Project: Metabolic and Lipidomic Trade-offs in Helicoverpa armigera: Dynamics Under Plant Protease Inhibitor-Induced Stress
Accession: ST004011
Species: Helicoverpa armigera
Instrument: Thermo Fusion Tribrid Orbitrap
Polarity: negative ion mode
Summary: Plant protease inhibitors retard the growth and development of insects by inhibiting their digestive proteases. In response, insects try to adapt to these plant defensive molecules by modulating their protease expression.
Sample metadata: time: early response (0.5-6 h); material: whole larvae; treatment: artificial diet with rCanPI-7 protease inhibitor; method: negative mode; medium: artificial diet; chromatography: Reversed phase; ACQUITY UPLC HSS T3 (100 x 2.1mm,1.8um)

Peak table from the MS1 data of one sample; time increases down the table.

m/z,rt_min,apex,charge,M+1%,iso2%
488.242,0.88,1.3e4,-,-,-
525.259,0.88,1.2e4,-,-,-
367.224,0.88,1.1e4,-,-,-
551.308,0.88,1.1e4,-,-,-
439.247,0.88,1.1e4,-,-,-
428.266,0.88,1.1e4,-,-,-
324.219,0.88,1.0e4,-,-,-
361.187,0.88,9.3e3,-,-,-
307.192,0.91,9.3e4,1,19,-
473.276,0.91,6.6e4,1,25,-
365.210,0.91,4.0e4,1,18,36
293.050,0.91,3.4e4,-,-,-
985.504,0.91,3.3e4,1,62,-
532.290,0.91,3.2e4,-,-,-
657.460,0.91,3.0e4,1,37,-
681.458,0.91,2.7e4,-,-,-
571.277,0.91,2.4e4,-,-,-
661.493,0.91,2.3e4,-,-,-
349.187,0.91,2.2e4,-,-,-
548.264,0.91,2.0e4,-,-,-
280.117,0.91,2.0e4,-,-,-
299.198,0.91,1.8e4,-,-,-
387.192,0.91,1.6e4,-,-,-
338.198,0.91,1.5e4,-,-,-
509.285,0.91,1.5e4,-,-,-
371.208,0.91,1.4e4,-,-,-
437.255,0.91,1.4e4,-,-,-
628.346,0.91,1.3e4,-,-,-
369.229,0.91,1.2e4,-,-,-
339.122,0.91,1.1e4,-,-,-
939.497,0.91,1.1e4,-,-,-
442.318,0.91,1.1e4,-,-,-
590.248,0.91,1.0e4,-,-,-
373.223,0.91,1.0e4,-,-,-
449.241,0.91,9.6e3,-,-,-
327.230,0.91,9.4e3,-,-,-
427.234,0.91,9.3e3,-,-,-
451.271,0.94,5.7e4,1,25,-
405.265,0.94,5.5e4,1,32,-
449.255,0.94,5.4e4,1,30,-
329.246,0.94,5.0e4,-,-,-
507.248,0.94,4.8e4,1,30,-
331.113,0.94,4.2e4,-,-,-
362.172,0.94,3.6e4,-,-,-
506.285,0.94,3.3e4,-,-,-
587.418,0.94,2.9e4,1,34,-
395.221,0.94,2.6e4,-,-,-
536.264,0.94,2.6e4,-,-,-
395.206,0.94,2.5e4,-,-,-
315.218,0.94,2.3e4,-,-,-
311.187,0.94,2.2e4,-,-,-
355.213,0.94,2.0e4,-,-,-
566.278,0.94,2.0e4,-,-,-
805.534,0.94,1.8e4,-,-,-
635.275,0.94,1.7e4,-,-,-
370.206,0.94,1.7e4,-,-,-
489.217,0.94,1.7e4,-,-,-
247.044,0.94,1.6e4,-,-,-
411.287,0.94,1.6e4,-,-,-
329.252,0.94,1.6e4,-,-,-
323.148,0.94,1.6e4,-,-,-
270.171,0.94,1.4e4,-,-,-
305.176,0.94,1.4e4,-,-,-
565.324,0.94,1.3e4,-,-,-
301.166,0.94,1.3e4,-,-,-
428.151,0.94,1.3e4,-,-,-
487.254,0.94,1.2e4,-,-,-
371.244,0.94,1.2e4,-,-,-
473.240,0.94,1.1e4,-,-,-
375.194,0.97,9.2e4,1,18,-
284.065,0.97,7.7e4,-,-,-
296.187,0.97,5.3e4,-,-,-
395.255,0.97,4.6e4,1,24,-
511.268,0.97,4.5e4,-,-,-
457.245,0.97,3.4e4,-,-,-
407.221,0.97,3.3e4,1,25,-
630.362,0.97,3.1e4,-,-,-
514.248,0.97,2.8e4,1,45,-
312.082,0.97,2.7e4,-,-,-
611.285,0.97,2.7e4,1,36,-
447.167,0.97,2.6e4,-,-,-
512.300,0.97,2.3e4,-,-,-
285.074,0.97,2.0e4,-,-,-
611.329,0.97,1.9e4,-,-,-
341.137,0.97,1.7e4,-,-,-
281.176,0.97,1.6e4,-,-,-
370.260,0.97,1.6e4,-,-,-
429.159,0.97,1.5e4,-,-,-
513.266,0.97,1.4e4,-,-,-
533.196,0.97,1.2e4,-,-,-
266.076,0.97,1.2e4,-,-,-
388.271,0.97,1.1e4,-,-,-
325.164,1.00,5.4e4,-,-,-
390.242,1.00,3.3e4,-,-,-
357.265,1.00,2.2e4,-,-,-
479.266,1.00,2.1e4,-,-,-
291.197,1.00,2.0e4,-,-,-
543.280,1.00,1.9e4,-,-,-
313.202,1.00,1.7e4,-,-,-
353.233,1.00,1.6e4,-,-,-
589.285,1.00,1.4e4,-,-,-
393.151,1.00,1.2e4,-,-,-
515.359,1.00,1.2e4,-,-,-
253.145,1.03,6.5e4,1,15,-
465.209,1.03,3.1e4,-,-,-
600.353,1.03,2.0e4,-,-,-
222.050,1.03,1.7e4,-,-,-
497.304,1.03,1.3e4,-,-,-
475.255,1.03,1.1e4,-,-,-
373.179,1.03,1.1e4,-,-,-
664.288,1.03,1.0e4,-,-,-
716.302,1.03,9.7e3,-,-,-
441.986,1.03,9.7e3,-,-,-
253.106,1.03,9.5e3,-,-,-
646.298,1.03,9.3e3,-,-,-
402.286,1.06,9.2e4,1,24,-
375.053,1.06,7.3e4,-,-,-
374.245,1.06,5.3e4,-,-,-
467.265,1.06,3.9e4,1,27,-
493.290,1.06,3.3e4,-,-,-
648.314,1.06,3.1e4,1,26,-
392.258,1.06,2.8e4,-,-,-
343.249,1.06,2.6e4,1,28,-
516.264,1.06,2.4e4,1,52,-
297.207,1.06,1.8e4,-,-,-
585.040,1.06,1.8e4,-,-,-
532.234,1.06,1.5e4,-,-,-
489.259,1.06,1.5e4,-,-,-
358.025,1.06,1.5e4,-,-,-
489.204,1.06,1.4e4,-,-,-
587.037,1.06,1.3e4,-,-,-
471.344,1.06,1.2e4,-,-,-
271.192,1.06,1.1e4,-,-,-
273.207,1.06,9.3e3,-,-,-
393.229,1.09,6.9e4,1,21,-
329.047,1.09,6.8e4,-,-,-
398.255,1.09,3.7e4,-,-,-
550.314,1.09,2.0e4,-,-,-
461.254,1.09,1.8e4,-,-,-
377.195,1.09,1.5e4,-,-,-
290.037,1.09,1.4e4,-,-,-
542.345,1.09,1.4e4,-,-,-
353.195,1.09,1.3e4,-,-,-
346.177,1.09,1.2e4,-,-,-
499.328,1.09,1.2e4,-,-,-
509.237,1.09,1.2e4,-,-,-
437.241,1.09,1.2e4,-,-,-
653.319,1.09,1.2e4,-,-,-
446.292,1.09,1.1e4,-,-,-
388.226,1.09,1.0e4,-,-,-
439.271,1.09,1.0e4,-,-,-
561.278,1.09,9.8e3,-,-,-
352.250,1.09,9.7e3,-,-,-
429.249,1.12,6.8e4,1,23,-
421.237,1.12,4.2e4,1,27,27
477.307,1.12,3.9e4,1,27,-
387.275,1.12,3.4e4,-,-,-
659.261,1.12,3.3e4,1,29,-
485.276,1.12,3.1e4,-,-,-
458.240,1.12,2.7e4,-,-,-
309.171,1.12,2.6e4,-,-,-
468.897,1.12,2.0e4,-,-,-
555.227,1.12,2.0e4,-,-,-
480.261,1.12,1.9e4,-,-,-
327.179,1.12,1.8e4,-,-,-
523.157,1.12,1.6e4,-,-,-
369.240,1.12,1.6e4,-,-,-
389.201,1.12,1.4e4,-,-,-
536.885,1.12,1.3e4,-,-,-
591.258,1.12,1.2e4,-,-,-
534.855,1.12,1.2e4,-,-,-
512.232,1.12,1.2e4,-,-,-
312.019,1.12,1.1e4,-,-,-
387.239,1.12,1.1e4,-,-,-
426.012,1.12,1.1e4,-,-,-
296.148,1.12,9.7e3,-,-,-
463.232,1.12,9.5e3,-,-,-
523.312,1.15,4.9e4,1,30,-
547.259,1.15,4.4e4,-,-,-
450.271,1.15,2.7e4,-,-,-
332.922,1.15,2.2e4,-,-,-
613.301,1.15,1.8e4,1,38,-
385.260,1.15,1.8e4,-,-,-
475.198,1.15,1.7e4,-,-,-
301.158,1.15,1.6e4,-,-,-
501.270,1.15,1.6e4,-,-,-
419.221,1.15,1.5e4,-,-,-
325.213,1.15,1.5e4,-,-,-
283.137,1.15,1.5e4,-,-,-
484.871,1.15,1.3e4,-,-,-
413.218,1.15,1.3e4,-,-,-
707.475,1.15,1.1e4,-,-,-
252.161,1.15,9.4e3,-,-,-
459.203,1.18,7.2e4,1,26,-
567.258,1.18,5.0e4,1,30,-
655.335,1.18,3.5e4,1,39,-
299.223,1.18,2.9e4,1,25,-
351.218,1.18,2.6e4,-,-,-
699.506,1.18,1.7e4,1,41,-
267.114,1.18,1.5e4,-,-,-
599.147,1.18,1.2e4,-,-,-
389.210,1.18,1.1e4,-,-,-
352.098,1.18,1.1e4,-,-,-
488.275,1.18,1.1e4,-,-,-
253.181,1.18,1.0e4,-,-,-
396.240,1.18,1.0e4,-,-,-
484.268,1.18,1.0e4,-,-,-
447.198,1.21,6.1e4,1,25,-
503.287,1.21,5.9e4,1,34,-
387.287,1.21,4.5e4,-,-,-
513.091,1.21,4.1e4,1,20,-
582.342,1.21,4.1e4,1,31,-
492.237,1.21,3.6e4,1,24,-
494.289,1.21,3.5e4,1,25,-
408.958,1.21,3.5e4,-,-,-
475.211,1.21,3.5e4,-,-,-
395.184,1.21,3.2e4,1,22,-
515.186,1.21,2.9e4,-,-,-
516.295,1.21,2.8e4,-,-,-
531.258,1.21,2.7e4,-,-,-
521.216,1.21,2.0e4,-,-,-
335.223,1.21,1.9e4,-,-,-
540.248,1.21,1.9e4,-,-,-
545.243,1.21,1.8e4,1,35,-
499.171,1.21,1.7e4,-,-,-
359.226,1.21,1.2e4,-,-,-
584.283,1.21,1.2e4,-,-,-
493.258,1.21,1.2e4,-,-,-
369.182,1.21,1.1e4,-,-,-
583.173,1.21,1.1e4,-,-,-
645.436,1.21,1.0e4,-,-,-
475.268,1.24,6.5e4,1,21,-
545.162,1.24,5.5e4,1,27,-
448.175,1.24,5.0e4,1,45,-
623.453,1.24,4.2e4,1,46,-
411.149,1.24,3.7e4,-,-,-
311.212,1.24,3.3e4,-,-,-
410.141,1.24,3.1e4,-,-,-
470.195,1.24,2.7e4,-,-,-
507.248,1.24,2.7e4,-,-,-
535.313,1.24,2.3e4,-,-,-
697.409,1.24,2.2e4,-,-,-
531.159,1.24,1.5e4,-,-,-
481.246,1.24,1.4e4,-,-,-
491.242,1.24,1.4e4,-,-,-
254.176,1.24,1.2e4,-,-,-
865.224,1.24,1.1e4,-,-,-
389.255,1.24,1.1e4,-,-,-
443.257,1.24,1.0e4,-,-,-
611.244,1.24,9.7e3,-,-,-
559.262,1.27,5.6e4,1,30,-
263.165,1.27,4.1e4,-,-,-
456.146,1.27,3.8e4,1,22,-
575.236,1.27,2.2e4,-,-,-
677.235,1.27,2.1e4,-,-,-
357.228,1.27,2.0e4,-,-,-
423.303,1.27,2.0e4,-,-,-
651.335,1.27,1.6e4,-,-,-
568.210,1.27,1.4e4,-,-,-
417.169,1.27,1.3e4,-,-,-
719.511,1.27,1.2e4,-,-,-
266.148,1.27,1.1e4,-,-,-
445.260,1.27,1.1e4,-,-,-
440.151,1.27,1.1e4,-,-,-
396.200,1.27,9.9e3,-,-,-
906.536,1.27,9.3e3,-,-,-
729.249,1.30,5.3e4,1,26,-
347.200,1.30,4.1e4,1,22,35
685.261,1.30,3.3e4,-,-,-
699.426,1.30,3.0e4,-,-,-
459.264,1.30,2.9e4,-,-,-
627.249,1.30,2.8e4,1,26,-
363.254,1.30,2.6e4,-,-,-
394.145,1.30,2.4e4,-,-,-
689.443,1.30,2.2e4,-,-,-
847.581,1.30,1.9e4,-,-,-
564.235,1.30,1.7e4,-,-,-
486.283,1.30,1.6e4,-,-,-
523.212,1.30,1.4e4,-,-,-
553.245,1.30,1.4e4,-,-,-
1017.568,1.30,1.4e4,-,-,-
577.379,1.30,1.3e4,-,-,-
643.223,1.30,1.2e4,-,-,-
695.237,1.30,1.1e4,-,-,-
753.249,1.30,1.0e4,-,-,-
350.126,1.30,9.2e3,-,-,-
312.068,1.33,7.5e4,-,-,-
579.394,1.33,6.4e4,1,30,-
333.135,1.33,5.1e4,-,-,-
474.263,1.33,4.5e4,-,-,-
505.302,1.33,4.1e4,1,38,-
422.232,1.33,4.0e4,-,-,-
510.284,1.33,3.5e4,1,29,-
608.222,1.33,3.4e4,-,-,-
737.535,1.33,2.4e4,-,-,-
523.320,1.33,2.1e4,1,40,-
797.237,1.33,1.9e4,-,-,-
309.154,1.33,1.8e4,-,-,-
676.210,1.33,1.7e4,-,-,-
586.240,1.33,1.6e4,-,-,-
556.209,1.33,1.5e4,-,-,-
441.181,1.33,1.5e4,-,-,-
601.377,1.33,1.5e4,-,-,-
424.247,1.33,1.4e4,-,-,-
745.223,1.33,1.4e4,-,-,-
495.273,1.33,1.3e4,-,-,-
813.211,1.33,1.1e4,-,-,-
651.233,1.33,1.0e4,-,-,-
777.517,1.33,9.8e3,-,-,-
508.252,1.33,9.6e3,-,-,-
401.123,1.33,9.5e3,-,-,-
624.197,1.33,9.2e3,-,-,-
384.276,1.36,8.0e4,-,-,-
540.235,1.36,6.5e4,1,27,-
425.266,1.36,5.9e4,1,21,-
647.451,1.36,4.5e4,1,40,-
453.322,1.36,3.6e4,1,23,-
311.235,1.36,2.8e4,-,-,-
656.396,1.36,2.2e4,-,-,-
652.517,1.36,1.6e4,-,-,-
759.516,1.36,1.6e4,-,-,-
424.279,1.36,1.6e4,-,-,-
437.267,1.36,1.6e4,-,-,-
581.274,1.36,1.6e4,-,-,-
433.128,1.36,1.4e4,-,-,-
409.271,1.36,1.4e4,-,-,-
436.282,1.36,1.3e4,-,-,-
495.204,1.36,1.3e4,-,-,-
468.308,1.36,1.1e4,-,-,-
414.166,1.36,1.1e4,-,-,-
555.259,1.36,1.0e4,-,-,-
450.298,1.36,9.9e3,-,-,-
311.239,1.36,9.5e3,-,-,-
704.487,1.39,6.8e4,1,40,-
412.156,1.39,5.8e4,-,-,-
396.161,1.39,4.4e4,-,-,-
611.399,1.39,4.1e4,1,39,-
376.234,1.39,4.1e4,-,-,-
313.221,1.39,2.6e4,-,-,-
473.221,1.39,2.4e4,-,-,-
560.300,1.39,2.4e4,-,-,-
468.237,1.39,2.0e4,-,-,-
607.422,1.39,1.9e4,-,-,-
341.234,1.39,1.6e4,-,-,-
854.481,1.39,1.6e4,1,72,-
507.172,1.39,1.4e4,-,-,-
498.253,1.39,1.4e4,-,-,-
929.501,1.39,1.3e4,-,-,-
452.287,1.39,1.3e4,-,-,-
549.275,1.39,1.3e4,-,-,-
715.439,1.39,1.3e4,-,-,-
314.891,1.39,1.2e4,-,-,-
401.266,1.39,1.1e4,-,-,-
311.599,1.39,1.0e4,-,-,-
255.197,1.39,9.5e3,-,-,-
435.296,1.42,7.3e4,1,19,-
397.200,1.42,6.9e4,1,28,-
371.197,1.42,5.5e4,1,18,34
382.260,1.42,4.8e4,1,34,-
465.187,1.42,4.6e4,1,19,-
313.252,1.42,4.5e4,-,-,-
717.454,1.42,4.1e4,1,36,-
398.255,1.42,3.9e4,1,24,-
365.141,1.42,3.7e4,1,22,-
398.216,1.42,3.4e4,-,-,-
472.247,1.42,3.1e4,1,27,-
511.184,1.42,2.5e4,-,-,-
314.230,1.42,2.3e4,-,-,-
490.290,1.42,2.1e4,-,-,-
785.442,1.42,1.8e4,-,-,-
313.261,1.42,1.4e4,-,-,-
703.537,1.42,1.4e4,-,-,-
433.198,1.42,1.3e4,-,-,-
411.215,1.42,1.3e4,-,-,-
426.217,1.42,1.2e4,-,-,-
509.169,1.42,1.2e4,-,-,-
426.322,1.42,1.1e4,-,-,-
339.229,1.42,1.1e4,-,-,-
532.269,1.42,1.1e4,-,-,-
633.381,1.42,1.1e4,-,-,-
876.463,1.42,1.0e4,-,-,-
337.239,1.42,9.9e3,-,-,-
481.151,1.42,9.9e3,-,-,-
501.116,1.42,9.3e3,-,-,-
517.201,1.45,8.3e4,1,29,-
267.197,1.45,6.5e4,-,-,-
413.164,1.45,6.3e4,-,-,-
458.162,1.45,4.1e4,-,-,-
533.175,1.45,3.7e4,1,25,-
443.197,1.45,3.2e4,-,-,-
653.176,1.45,2.4e4,-,-,-
439.185,1.45,2.1e4,-,-,-
313.218,1.45,1.9e4,-,-,-
385.279,1.45,1.8e4,-,-,-
359.244,1.45,1.7e4,-,-,-
647.160,1.45,1.7e4,-,-,-
442.167,1.45,1.6e4,-,-,-
558.277,1.45,1.4e4,-,-,-
699.506,1.45,9.7e3,-,-,-
419.230,1.45,9.4e3,-,-,-
